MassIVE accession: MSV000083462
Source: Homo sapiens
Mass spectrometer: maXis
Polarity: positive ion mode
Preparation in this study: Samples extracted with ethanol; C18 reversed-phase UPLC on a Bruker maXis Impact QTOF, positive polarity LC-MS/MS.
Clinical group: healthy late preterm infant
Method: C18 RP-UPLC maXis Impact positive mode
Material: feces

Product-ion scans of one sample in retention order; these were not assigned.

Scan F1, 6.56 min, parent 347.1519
Product m/z	I
95.0471	5
105.0317	100
106.0355	31
107.0380	5
107.0852	5
124.1097	4
149.0568	23
160.9854	5
163.0722	48
164.0760	32
165.0774	10
178.9959	10
197.0083	21
215.0182	41
235.0302	11
247.0737	6
291.0901	10
345.1891	7
347.1504	9

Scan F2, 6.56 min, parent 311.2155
Product m/z	I
105.0313	59
107.0850	4
111.0410	6
125.0580	6
139.0727	5
149.0565	100
150.9805	4
197.0083	5
215.0201	8

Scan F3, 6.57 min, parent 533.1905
Product m/z	I
105.0314	87
106.0346	7
163.0723	72
164.0759	8
197.0090	7
215.0180	12
359.0734	6
362.1204	84
363.1234	12
399.1028	9
503.1279	100
504.1304	32
505.1312	7
521.1371	12
522.1398	4

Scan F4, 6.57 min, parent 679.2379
Product m/z	I
337.0977	100
338.1005	23
365.1282	65
366.1317	15

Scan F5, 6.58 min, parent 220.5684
Product m/z	I
56.9653	6
77.0368	6
95.0461	16
105.0320	100
150.9810	21
160.9870	18
168.9938	11
178.9979	36
184.0004	5
197.0082	81
209.0213	6
215.0181	97
216.0218	11

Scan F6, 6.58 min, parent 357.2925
Product m/z	I
69.0697	8
81.0682	10
83.0842	18
93.0682	11
95.0834	20
97.0630	13
97.0990	17
105.0315	86
107.0830	13
109.0989	14
111.0788	8
111.1148	9
121.0987	23
135.1136	29
139.1088	8
149.1298	19
163.0719	100
163.1453	8
247.2368	18
265.2479	31
339.2824	35
357.2926	26

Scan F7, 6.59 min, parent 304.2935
Product m/z	I
91.0527	93
92.0555	6
212.2328	100
213.2366	12
304.2942	91

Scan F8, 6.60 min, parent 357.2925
Product m/z	I
69.0694	18
81.0686	25
83.0839	40
93.0681	22
95.0838	46
97.0628	19
97.0991	41
105.0316	100
107.0833	30
109.0988	27
111.0781	15
111.1145	16
121.0983	47
135.1136	60
139.1094	14
149.1296	36
163.0719	94
163.1445	16
247.2363	27
265.2477	57
339.2827	55
357.2932	38

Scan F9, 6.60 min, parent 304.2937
Product m/z	I
91.0523	86
92.0555	5
212.2333	100
213.2363	14
304.2938	77

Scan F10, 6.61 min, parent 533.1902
Product m/z	I
105.0312	92
106.0343	7
163.0718	82
164.0756	9
178.9970	5
197.0079	9
215.0163	10
348.1034	13
359.0712	7
362.1205	82
363.1237	9
399.1021	12
475.0949	5
493.1061	4
503.1280	100
504.1298	31
505.1336	7
521.1376	16
531.3504	7

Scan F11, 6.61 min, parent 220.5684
Product m/z	I
77.0361	12
95.0472	13
105.0323	79
106.0362	7
116.9989	6
145.0615	4
150.9803	8
160.9880	20
168.9920	10
178.9989	49
179.9996	7
197.0079	49
198.0082	5
215.0183	100
216.0203	14

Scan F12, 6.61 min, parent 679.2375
Product m/z	I
337.0975	100
338.1006	21
365.1283	64
366.1314	13

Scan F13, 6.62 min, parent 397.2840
Product m/z	I
85.0272	12
95.0842	5
105.0314	10
144.0978	7
147.1144	7
149.0566	7
163.0728	9
178.9997	10
197.0103	11
215.0196	15
281.2388	5
311.1843	10
329.1841	5
339.2090	10
340.2232	5
345.1915	7
397.2838	100

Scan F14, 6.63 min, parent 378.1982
Product m/z	I
81.0688	4
95.0476	6
105.0313	100
106.0329	6
109.1004	4
149.0582	4
150.0607	4
163.0725	72
164.0760	10
178.9997	7
197.0071	12
215.0181	29
237.0744	6
285.2379	7
295.0830	6
313.0883	7
321.2034	7
339.2140	32
340.2163	10
357.2231	17
375.2355	7

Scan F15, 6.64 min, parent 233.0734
Product m/z	I
77.0360	7
95.0468	13
105.0318	58
106.0348	7
116.9989	5
160.9889	22
178.9985	38
197.0081	60
198.0142	6
215.0179	100
216.0214	10

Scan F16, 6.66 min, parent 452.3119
Product m/z	I
89.0576	19
101.0946	6
105.0307	4
107.0678	8
111.0418	11
145.1193	28
155.0671	100
156.0703	9
157.0827	26
163.1299	39
173.0769	17
217.1031	16
255.1525	8
261.1290	7
317.1901	21
449.2427	4

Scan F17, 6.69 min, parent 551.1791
Product m/z	I
105.0313	13
149.0567	100
150.0604	11
193.0815	7

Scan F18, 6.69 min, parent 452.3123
Product m/z	I
89.0586	22
101.0940	11
105.0321	16
107.0683	9
111.0419	12
145.1195	30
149.0568	7
155.0672	100
156.0714	7
157.0828	27
163.1299	30
173.0771	22
181.0358	6
197.0083	4
215.0176	6
217.1008	17
255.1551	10
261.1302	7
295.0670	10
317.1885	20
318.1927	5
331.1419	5

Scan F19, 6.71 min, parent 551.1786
Product m/z	I
105.0314	19
149.0565	100
150.0609	11
163.0714	13
193.0811	8
333.0867	5
362.1191	8
503.1282	6

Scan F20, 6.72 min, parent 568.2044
Product m/z	I
105.0311	12
149.0567	100
150.0596	9
193.0810	11

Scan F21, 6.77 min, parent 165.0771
Product m/z	I
77.0372	24
95.0472	30
105.0327	100
106.0363	15

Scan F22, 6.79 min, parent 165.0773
Product m/z	I
77.0373	26
95.0470	33
105.0328	100
106.0357	14

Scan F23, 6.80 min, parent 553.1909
Product m/z	I
105.0318	6
106.0466	3
109.0990	1
125.0929	1
149.0551	5
163.0714	12
164.0762	2
293.2028	2
313.2664	3
333.0858	22
334.0890	4
362.1149	2
383.2127	3
383.7156	2
384.2213	6
384.7136	2
399.1049	3
431.1574	16
432.1609	4
503.1276	3
504.1270	1
553.1906	100

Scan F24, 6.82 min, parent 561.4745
Product m/z	I
81.0683	4
95.0833	7
109.0980	6
121.0984	5
123.1145	4
163.0723	4
293.2408	7
307.2549	7
321.2708	7
405.3642	4
419.3764	8
431.3428	3
431.3759	6
433.3940	7
435.3367	4
449.3518	8
463.3663	4
543.4637	10
544.4657	5
559.1815	4
559.3688	6
561.4738	100

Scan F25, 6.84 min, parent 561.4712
Product m/z	I
81.0680	5
89.0569	4
95.0831	10
109.0981	7
121.0612	6
133.0816	6
165.1608	4
209.1486	4
279.2226	4
293.2394	5
307.2541	10
321.2688	8
391.3473	6
405.3625	8
419.3774	8
433.3909	4
449.3497	6
463.3652	5
543.4637	13
544.4633	5
559.3651	5
561.4717	100

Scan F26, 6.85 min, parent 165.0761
Product m/z	I
77.0368	26
95.0465	30
96.0493	4
105.0323	100
106.0366	12

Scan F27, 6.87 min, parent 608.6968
Product m/z	I
85.0991	16
89.0571	60
102.0655	12
121.0609	30
124.0769	15
133.0819	100
144.0726	28
146.0900	12
147.0766	17
165.0855	19
166.0860	23
177.1067	52
188.0976	14
221.1317	14
247.1987	35
291.2241	26
407.1910	28
451.2157	32
452.2216	12
495.2418	21
605.4062	43
606.4131	27

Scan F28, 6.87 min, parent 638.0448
Product m/z	I
87.0409	8
89.0571	36
121.0619	21
124.0769	15
133.0822	51
144.0729	23
147.0759	9
166.0868	18
177.1074	30
188.0978	11
210.1115	9
247.1987	24
291.2225	18
319.1841	15
337.1956	100
338.1995	21
355.2051	38
356.2100	10
373.2173	9
407.1908	20
451.2178	19
495.2405	11

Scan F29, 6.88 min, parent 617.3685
Product m/z	I
87.0422	16
89.0573	68
102.0647	20
121.0615	40
124.0772	19
133.0822	100
144.0735	17
146.0893	15
147.0763	15
165.0857	15
177.1074	43
247.1994	49
291.2247	26
321.2299	33
393.9595	17
407.1894	23
451.2172	22
475.9762	18
477.9736	29
495.2411	18
539.9904	71
558.0000	27

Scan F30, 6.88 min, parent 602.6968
Product m/z	I
73.0265	11
80.0522	10
85.1004	12
87.0414	14
89.0575	65
102.0645	26
121.0609	52
124.0768	30
133.0821	100
144.0737	13
146.0900	14
147.0767	18
165.0863	16
166.0850	12
177.1069	43
221.1330	10
247.1988	41
291.2234	26
365.1257	20
407.1905	22
451.2174	29
495.2397	19
